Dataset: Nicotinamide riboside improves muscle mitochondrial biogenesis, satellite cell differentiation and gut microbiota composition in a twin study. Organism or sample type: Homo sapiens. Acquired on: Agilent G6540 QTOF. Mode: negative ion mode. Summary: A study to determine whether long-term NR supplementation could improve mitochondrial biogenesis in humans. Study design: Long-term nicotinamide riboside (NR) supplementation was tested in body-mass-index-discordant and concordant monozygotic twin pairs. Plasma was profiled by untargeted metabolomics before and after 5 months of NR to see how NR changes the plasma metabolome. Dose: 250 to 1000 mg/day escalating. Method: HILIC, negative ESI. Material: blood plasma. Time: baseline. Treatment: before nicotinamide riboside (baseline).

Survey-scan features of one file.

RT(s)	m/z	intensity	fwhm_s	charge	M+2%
181	113.988	9.4e2	10	-	-
181	244.990	9.4e2	6	-	-
181	368.992	8.7e2	11	-	-
181	530.999	9.2e2	19	-	-
181	632.998	9.2e2	14	-	-
181	586.998	9.2e2	17	-	-
181	644.995	8.6e2	7	-	-
181	665.004	8.3e2	7	-	-
181	480.999	8.0e2	10	-	-
181	634.998	8.0e2	14	-	-
181	226.995	7.8e2	12	-	-
182	344.988	1.0e3	4	-	-
182	316.986	9.8e2	13	-	-
182	302.989	9.3e2	10	-	-
182	488.990	8.9e2	7	-	-
182	476.994	7.9e2	5	-	-
182	670.999	7.9e2	13	-	-
182	519.005	7.6e2	4	-	-
182	274.994	7.6e2	15	-	-
183	332.997	1.0e3	27	-	-
183	631.003	9.9e2	9	-	-
183	602.996	8.7e2	12	-	-
183	486.998	8.6e2	15	-	-
183	534.997	8.1e2	12	-	-
183	609.002	7.8e2	6	-	-
183	442.995	7.7e2	23	-	-
183	558.991	8.5e2	14	-	-
183	542.994	8.4e2	3	-	-
183	466.996	8.3e2	15	-	-
183	370.994	8.1e2	10	-	-
184	432.993	1.2e3	11	-	-
184	683.001	1.0e3	18	-	-
184	484.999	9.7e2	24	-	-
184	338.997	8.8e2	10	-	-
184	641.004	8.5e2	18	-	-
184	462.997	8.3e2	5	-	-
184	480.992	7.6e2	18	-	-
184	346.994	9.5e2	15	-	-
184	440.993	9.3e2	11	-	-
184	715.003	7.6e2	10	-	-
185	584.993	1.1e3	7	-	-
185	284.998	1.1e3	11	-	-
185	505.001	1.1e3	6	-	-
185	599.003	9.6e2	12	-	-
185	456.993	9.1e2	7	-	-
185	648.999	8.3e2	45	-	-
185	360.991	8.0e2	9	-	-
185	781.004	7.7e2	15	-	-
186	444.991	1.1e3	3	-	-
186	426.991	1.1e3	11	-	-
186	488.993	9.1e2	9	-	-
186	502.994	9.1e2	4	-	-
186	674.992	7.7e2	8	-	-
186	288.991	7.6e2	5	-	-
186	713.000	8.6e2	15	-	-
186	616.998	8.4e2	31	-	-
186	520.997	8.1e2	10	-	-
186	845.008	7.9e2	6	-	-
186	606.994	7.6e2	2	-	-
186	690.997	7.6e2	22	-	-
187	318.990	1.0e3	9	-	-
187	554.998	1.0e3	23	-	-
187	404.997	1.0e3	23	-	-
187	734.995	9.2e2	8	-	-
187	470.993	8.8e2	14	-	-
187	791.005	8.7e2	21	-	-
187	474.998	8.5e2	12	-	-
187	543.000	8.2e2	6	-	-
187	394.987	7.7e2	5	-	-
187	560.999	7.6e2	6	-	-
188	538.994	1.0e3	7	-	-
188	600.995	9.8e2	5	-	-
188	537.000	9.1e2	11	-	-
188	450.998	8.8e2	17	-	-
188	308.994	7.9e2	6	-	-
188	259.001	7.7e2	3	-	-
188	708.998	7.7e2	17	-	-
188	572.994	7.9e2	4	-	-
189	196.947	7.9e2	5	-	-
189	630.993	7.6e2	4	-	-
189	529.006	7.6e2	6	-	-
191	718.687	1.1e3	5	-	-
191	1220.456	8.2e2	5	1	-
191	1558.299	7.9e2	4	-	-
192	1056.536	8.1e2	3	-	-
192	1475.339	7.8e2	3	-	-
194	382.840	8.6e2	5	-	-
195	401.001	9.3e2	7	-	-
195	318.984	8.5e2	4	-	-
195	332.998	8.5e2	7	-	-
195	378.997	7.7e2	14	-	-
196	704.357	9.1e2	12	-	-
196	1000.086	8.6e2	2	-	-
196	549.002	8.5e2	3	-	-
196	454.998	8.5e2	4	-	-
196	555.003	8.4e2	4	-	-
196	537.006	7.6e2	2	-	-
197	482.561	1.2e3	4	-	-
197	384.993	8.9e2	4	-	-
197	260.762	8.9e2	17	-	-
197	632.424	8.6e2	2	-	-
198	706.354	9.8e2	4	-	-
199	558.488	9.5e2	14	-	-
199	256.767	9.4e2	20	-	-
201	788.999	8.7e2	9	-	-
202	484.557	1.0e3	12	-	-
202	541.002	8.7e2	4	-	-
202	352.986	7.6e2	6	-	-
202	312.993	1.0e3	17	-	-
202	449.004	1.0e3	7	-	-
202	600.993	1.0e3	4	-	-
202	334.996	1.0e3	7	-	-
202	162.839	9.7e2	13	-	-
202	575.003	9.1e2	4	-	-
202	184.832	8.9e2	5	-	-
202	354.991	8.8e2	12	-	-
202	412.999	8.7e2	9	-	-
202	556.491	8.7e2	13	-	-
202	160.842	8.4e2	11	-	-
202	298.995	7.9e2	29	-	-
202	182.834	7.8e2	10	-	-
202	230.989	7.6e2	7	-	-
203	336.994	1.2e3	12	-	-
203	383.000	1.1e3	6	-	-
203	572.997	1.1e3	32	-	-
203	587.003	1.0e3	18	-	-
203	612.995	1.0e3	6	-	-
203	711.009	1.0e3	15	-	-
203	569.009	1.0e3	5	-	-
203	338.995	1.0e3	13	-	-
203	438.996	1.0e3	8	-	-
203	713.007	9.8e2	5	-	-
203	632.423	9.7e2	9	-	-
203	292.986	8.5e2	6	-	-
203	240.991	8.0e2	24	-	-
203	630.426	7.9e2	9	-	-
203	1000.087	7.8e2	7	-	-
203	670.989	7.7e2	7	-	-
203	418.996	1.1e3	10	-	-
203	454.999	1.1e3	15	-	-
203	536.998	1.1e3	29	-	-
203	434.995	1.1e3	26	-	-
203	516.999	1.1e3	4	-	-
203	332.997	1.1e3	7	-	-
203	452.999	1.1e3	5	-	-
203	500.994	1.0e3	17	-	-
203	545.000	1.0e3	21	-	-
203	346.995	9.9e2	10	-	-
203	414.997	9.9e2	15	-	-
203	1008.073	9.8e2	6	-	-
203	665.001	9.7e2	17	-	-
203	430.993	9.4e2	12	-	-
203	610.997	9.3e2	20	-	-
203	663.000	9.1e2	14	-	-
203	715.007	9.1e2	7	-	-
203	499.002	9.1e2	15	-	-
203	480.562	8.9e2	9	-	-
203	616.994	8.9e2	9	-	-
203	681.005	8.8e2	12	-	-
203	558.997	8.8e2	7	-	-
203	661.003	8.3e2	8	-	-
203	262.996	8.3e2	10	-	-
204	482.557	1.2e3	9	-	-
204	580.994	1.2e3	6	-	-
204	367.000	1.1e3	7	-	-
204	302.990	1.1e3	23	-	-
204	576.998	1.0e3	9	-	-
204	598.999	1.0e3	34	-	-
204	306.998	1.0e3	23	-	-
204	496.997	1.0e3	18	-	-
204	538.998	9.8e2	45	-	-
204	527.004	9.7e2	9	-	-
204	284.997	9.3e2	29	-	-
204	394.989	9.3e2	6	-	-
204	627.002	9.2e2	7	-	-
204	733.004	9.2e2	20	-	-
204	691.004	9.2e2	18	-	-
204	685.002	9.1e2	7	-	-
204	388.998	8.9e2	6	-	-
204	754.996	8.6e2	13	-	-
204	835.010	8.5e2	4	-	-
204	424.995	8.3e2	17	-	-
204	771.008	8.0e2	9	-	-
204	673.001	7.9e2	8	-	-
204	561.003	7.9e2	13	-	-
204	757.006	7.8e2	19	-	-
204	136.863	7.6e2	7	-	-
205	386.989	1.2e3	13	-	-
205	473.000	1.1e3	32	-	-
205	671.001	1.1e3	10	-	-
205	614.998	1.0e3	10	-	-
205	506.989	1.0e3	5	-	-
205	625.001	1.0e3	11	-	-
205	460.997	9.9e2	10	-	-
205	484.996	9.7e2	13	-	-
205	352.993	9.5e2	23	-	-
205	597.002	9.4e2	25	-	-
205	436.998	9.4e2	6	-	-
205	252.987	8.9e2	7	-	-
205	551.004	8.8e2	14	-	-
205	652.998	8.8e2	22	-	-
205	560.487	8.0e2	5	-	-
205	761.001	7.9e2	10	-	-
205	689.001	7.7e2	17	-	-
205	478.999	1.2e3	20	-	-
205	629.002	1.1e3	26	-	-
205	508.994	1.1e3	27	-	-
205	340.997	9.9e2	10	-	-
205	362.992	9.8e2	11	-	-
205	601.003	9.7e2	7	-	-
205	300.991	9.7e2	5	-	-
205	463.000	9.4e2	10	-	-
205	450.999	9.2e2	13	-	-
205	582.994	9.1e2	19	-	-
205	632.996	8.6e2	12	-	-
205	654.997	8.4e2	15	-	-
205	809.003	8.2e2	21	-	-
205	707.002	7.9e2	8	-	-
205	841.000	7.6e2	13	-	-
206	504.999	1.1e3	18	-	-
206	314.993	1.1e3	13	-	-
206	655.002	1.1e3	28	-	-
206	448.997	1.0e3	29	-	-
206	530.997	1.0e3	22	-	-
206	404.996	9.7e2	13	-	-
206	626.997	9.5e2	18	-	-
206	570.998	9.4e2	10	-	-
206	647.002	9.2e2	7	-	-
206	613.001	9.2e2	15	-	-
206	602.998	9.1e2	7	-	-
206	697.002	8.8e2	34	-	-
206	478.992	8.0e2	6	-	-
206	399.000	9.9e2	7	-	-
206	488.998	9.9e2	20	-	-
206	967.011	9.7e2	10	-	-
206	714.999	9.6e2	48	-	-
206	679.002	9.5e2	19	-	-
206	763.006	9.3e2	11	-	-
206	304.995	9.1e2	10	-	-
206	520.994	8.9e2	14	-	-
206	683.003	8.4e2	22	-	-
206	708.998	7.6e2	5	-	-
207	470.996	1.1e3	34	-	-
207	370.995	1.0e3	16	-	-
207	699.003	9.8e2	16	-	-
207	637.005	9.7e2	12	-	-
207	781.002	9.2e2	30	-	-
207	454.991	8.8e2	5	-	-
207	589.001	7.7e2	8	-	-
208	318.987	1.2e3	10	-	-
208	394.994	1.1e3	12	-	-
208	524.992	1.0e3	14	-	-
208	436.993	9.9e2	9	-	-
208	595.001	9.7e2	9	-	-
208	705.002	9.2e2	23	-	-
208	420.994	8.7e2	12	-	-
208	250.991	8.3e2	7	-	-
208	130.992	8.1e2	27	-	-
208	751.000	8.1e2	5	-	-
208	581.003	1.1e3	10	-	-
208	510.996	1.1e3	10	-	-
208	515.004	9.6e2	7	-	-
208	442.998	9.3e2	10	-	-
208	310.995	9.1e2	7	-	-
208	526.997	8.8e2	26	-	-
208	569.002	8.5e2	16	-	-
208	747.004	8.5e2	26	-	-
208	744.997	8.2e2	20	-	-
209	506.997	1.1e3	21	-	-
209	450.993	1.1e3	4	-	-
209	546.995	1.1e3	8	-	-
209	548.999	1.0e3	26	-	-
209	452.993	8.9e2	7	-	-
209	378.993	8.8e2	7	-	-
209	592.997	8.7e2	23	-	-
209	579.001	8.6e2	15	-	-
209	556.991	7.7e2	5	-	-
210	550.994	1.1e3	20	-	-
210	558.994	1.0e3	12	-	-
210	512.995	1.0e3	10	-	-
210	230.987	9.3e2	7	-	-
210	529.003	8.8e2	10	1	-
210	672.997	8.2e2	8	-	-
210	516.996	1.1e3	38	-	-
210	538.991	1.0e3	7	-	-
210	681.001	9.7e2	28	-	-
210	637.001	9.0e2	66	-	-
210	600.994	8.8e2	5	-	-
210	575.003	8.7e2	3	-	-
210	645.004	8.2e2	18	-	-
210	372.995	8.0e2	5	-	-
210	839.001	7.7e2	21	-	-
211	380.995	1.1e3	18	-	-
211	554.999	1.1e3	29	-	-
211	522.999	1.1e3	21	-	-
211	474.999	9.5e2	23	-	-
211	366.996	8.8e2	10	-	-
211	333.000	8.5e2	7	-	-
211	713.002	8.4e2	10	-	-
211	365.000	8.3e2	4	-	-
211	621.002	8.0e2	6	-	-
211	717.004	7.9e2	11	-	-
211	246.994	7.9e2	4	-	-
211	342.990	9.4e2	26	-	-
211	402.996	7.6e2	6	-	-
212	468.993	1.1e3	29	-	-
212	418.992	1.1e3	5	-	-
212	619.002	9.7e2	16	-	-
212	783.004	9.2e2	18	-	-
212	751.009	9.0e2	5	-	-
212	617.002	8.6e2	17	-	-
212	517.002	8.2e2	8	-	-
212	709.007	8.1e2	12	-	-
212	775.002	7.8e2	16	-	-
212	639.005	7.8e2	13	-	-
213	502.996	1.2e3	36	-	-
213	580.997	9.3e2	16	-	-
213	631.004	8.4e2	8	-	-
213	667.005	8.3e2	20	-	-
213	787.003	7.8e2	17	-	-
213	511.000	9.5e2	34	-	-
213	244.986	9.4e2	4	-	-
214	571.003	9.6e2	9	-	-
214	453.000	8.6e2	9	-	-
214	528.997	1.0e3	40	-	-
214	392.990	8.8e2	20	-	-
214	701.000	8.0e2	25	-	-
214	739.004	7.7e2	10	-	-
215	368.987	1.1e3	8	-	-
215	396.997	9.8e2	7	-	-
215	676.998	9.7e2	10	-	-
215	889.010	9.3e2	20	-	-
215	735.000	9.3e2	33	-	-
215	693.002	8.9e2	23	-	-
215	236.981	8.7e2	31	-	-
215	656.997	8.6e2	18	-	-
216	542.991	9.0e2	5	-	-
216	661.003	8.8e2	10	-	-
216	430.993	8.8e2	3	-	-
216	801.006	8.4e2	42	-	-
216	398.996	8.2e2	9	-	-
216	794.996	8.1e2	17	-	-
216	242.990	7.8e2	6	-	-
216	322.994	1.0e3	29	-	-
216	444.993	9.8e2	21	-	-
216	803.006	8.2e2	21	-	-
216	330.997	7.8e2	2	-	-
217	590.998	9.5e2	32	-	-
217	486.996	8.5e2	14	-	-
217	348.996	1.1e3	41	-	-
217	452.995	1.0e3	13	-	-
217	534.997	9.2e2	22	-	-
217	568.994	8.8e2	10	-	-
217	418.997	8.3e2	7	-	-
217	790.995	8.0e2	7	-	-
217	442.998	7.6e2	8	-	-
218	542.998	9.4e2	27	-	-
218	254.991	8.2e2	21	-	-
218	682.994	8.0e2	6	-	-
218	845.002	7.8e2	10	-	-
219	186.104	1.1e3	40	-	-
219	386.990	1.1e3	9	-	-
219	698.996	1.0e3	20	-	-
219	402.990	1.0e3	4	-	-
219	474.991	1.0e3	13	-	-
219	262.994	9.9e2	19	-	-
219	644.998	9.8e2	12	-	-
219	521.000	9.2e2	7	-	-
219	230.986	8.0e2	9	-	-
219	412.997	7.9e2	7	-	-
219	513.003	1.1e3	7	-	-
219	566.998	9.6e2	17	-	-
219	761.005	9.1e2	7	-	-
219	520.994	9.1e2	17	-	-
219	485.003	8.8e2	8	-	-
220	386.994	1.1e3	9	-	-
220	632.997	8.8e2	12	-	-
220	669.002	8.7e2	29	-	-
220	719.001	8.5e2	24	-	-
220	320.998	8.1e2	6	-	-
220	789.013	7.7e2	6	-	-
221	414.990	1.1e3	2	-	-
221	729.002	9.8e2	54	-	-
221	562.998	9.6e2	37	-	-
221	640.992	9.4e2	5	-	-
221	823.003	8.0e2	15	-	-
221	341.000	9.9e2	11	-	-
221	436.995	9.5e2	18	-	-
221	352.991	9.0e2	12	-	-
221	753.002	8.8e2	22	-	-
221	646.996	8.0e2	14	-	-
221	759.011	7.9e2	4	-	-
221	587.002	7.7e2	6	-	-
222	432.995	1.1e3	18	-	-
222	400.990	1.1e3	7	-	-
222	577.000	8.8e2	35	-	-
222	731.002	7.8e2	30	-	-
222	498.998	1.1e3	12	-	-
222	402.995	8.7e2	3	-	-
222	480.990	7.9e2	7	-	-
